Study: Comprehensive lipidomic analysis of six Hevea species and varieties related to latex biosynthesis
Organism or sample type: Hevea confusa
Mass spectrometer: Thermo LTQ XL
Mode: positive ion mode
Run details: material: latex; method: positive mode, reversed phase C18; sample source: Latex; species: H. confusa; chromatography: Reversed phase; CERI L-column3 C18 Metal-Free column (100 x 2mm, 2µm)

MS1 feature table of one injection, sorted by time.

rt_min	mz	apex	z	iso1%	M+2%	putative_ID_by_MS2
19.63	964.7	1.2e5	1	57	-
19.63	788.6	6.0e4	1	45	-
19.63	623.6	1.9e4	-	-	-
19.63	993.7	1.8e4	-	-	-
19.63	339.3	1.3e4	-	-	-
19.63	341.3	1.1e4	-	-	-
19.69	709.5	1.6e6	1	26	6
19.69	495.3	2.0e4	-	-	-
19.69	663.2	1.8e4	-	-	-
19.69	663.1	1.4e4	-	-	-
19.75	663.5	1.0e7	1	0	11
19.75	708.5	3.4e6	1	40	12
19.75	1342.9	8.5e5	1	96	-
19.75	607.4	6.3e5	1	41	8
19.75	680.5	5.0e5	1	53	13
19.75	685.4	4.1e5	1	49	11
19.75	1371.0	3.5e5	1	107	-
19.75	701.4	1.8e5	1	45	7
19.75	1325.9	1.2e5	1	91	-
19.75	551.3	1.2e5	1	37	-
19.75	1347.9	9.4e4	1	96	-
19.75	694.5	6.6e4	1	60	-
19.75	736.5	4.3e4	1	63	-
19.75	723.5	3.9e4	-	-	-
19.75	1129.9	2.8e4	-	-	-
19.75	750.5	2.0e4	1	51	-
19.75	1106.6	1.9e4	-	-	-
19.75	707.5	1.8e4	-	-	-
19.75	736.5	1.8e4	-	-	-
19.75	663.2	1.7e4	-	-	-
19.75	663.2	1.4e4	-	-	-
19.75	663.2	1.4e4	-	-	-
19.75	1146.5	1.3e4	-	-	-
19.75	663.1	1.3e4	-	-	-
19.75	663.0	1.2e4	-	-	-
19.75	663.1	1.0e4	-	-	-
19.75	223.1	1.0e4	-	-	-
19.81	663.5	7.7e6	1	1	15
19.81	495.3	2.1e4	-	-	-
19.81	817.6	2.0e4	-	-	-
19.87	663.5	3.9e6	1	1	29
19.87	605.5	1.1e5	1	50	-
19.87	720.6	6.1e4	1	44	-
19.94	664.5	8.5e5	1	13	-
19.94	725.5	6.5e4	1	44	-
19.94	995.7	2.4e4	-	-	-
19.94	747.5	2.1e4	-	-	-
19.94	990.7	1.3e4	-	-	-
19.94	839.6	9.6e3	-	-	-
19.94	718.5	9.3e3	-	-	-
20.21	429.1	1.8e4	-	-	-
20.27	663.5	7.5e5	-	-	-	C42H64O4P+
20.27	746.6	1.1e4	-	-	-
20.27	631.6	1.0e4	1	56	-
20.34	665.5	1.7e5	-	-	-
20.34	685.4	5.3e4	1	48	13
20.34	710.6	1.3e4	-	-	-
20.41	663.5	1.2e6	-	-	-	C42H64O4P+
20.47	830.7	1.4e4	1	50	-
20.54	852.7	1.5e4	1	44	-
20.54	668.6	1.2e4	-	-	-
20.61	337.3	1.4e4	-	-	-
20.67	641.5	1.9e4	-	-	-
20.67	339.3	1.1e4	-	-	-
20.67	601.5	9.9e3	-	-	-
20.74	791.2	1.7e4	-	-	-
20.81	684.6	2.3e4	1	42	-
20.81	997.7	2.0e4	-	-	-
20.81	667.6	1.8e4	-	-	-
20.81	712.6	1.7e4	1	37	24
20.81	992.7	1.1e4	-	-	-
20.94	468.8	4.1e4	-	-	-
21.01	654.6	1.3e4	-	-	-
21.08	866.7	5.4e4	1	48	13
21.08	844.7	5.3e4	1	53	15	C48H93NO10 [M+H]+
21.08	682.6	4.0e4	-	-	-
21.14	882.6	1.0e4	-	-	-
21.28	758.2	1.6e4	-	-	-
21.28	503.1	1.4e4	1	38	-
21.28	429.1	1.4e4	1	26	-
21.28	760.2	9.9e3	-	-	-
21.42	784.7	1.2e4	1	51	-
21.42	756.6	9.8e3	1	49	-
21.48	769.6	1.3e4	1	45	-
21.55	656.6	2.1e4	1	38	-
21.55	848.7	1.9e4	1	61	-
21.55	808.7	1.4e4	1	64	-
21.55	339.3	1.3e4	-	-	-
21.55	826.7	1.3e4	-	-	-
21.62	668.6	1.8e4	-	-	-
21.62	880.7	1.4e4	-	-	-
21.62	419.4	1.2e4	-	-	-
21.62	1010.5	1.0e4	-	-	-
21.62	475.4	1.0e4	-	-	-
21.69	858.7	1.2e4	-	-	-
21.75	643.5	2.6e4	1	43	-
21.75	337.3	1.4e4	-	-	-
21.75	341.2	1.3e4	-	-	-
22.10	673.6	4.1e4	1	44	-
22.10	750.6	3.9e4	1	14	-
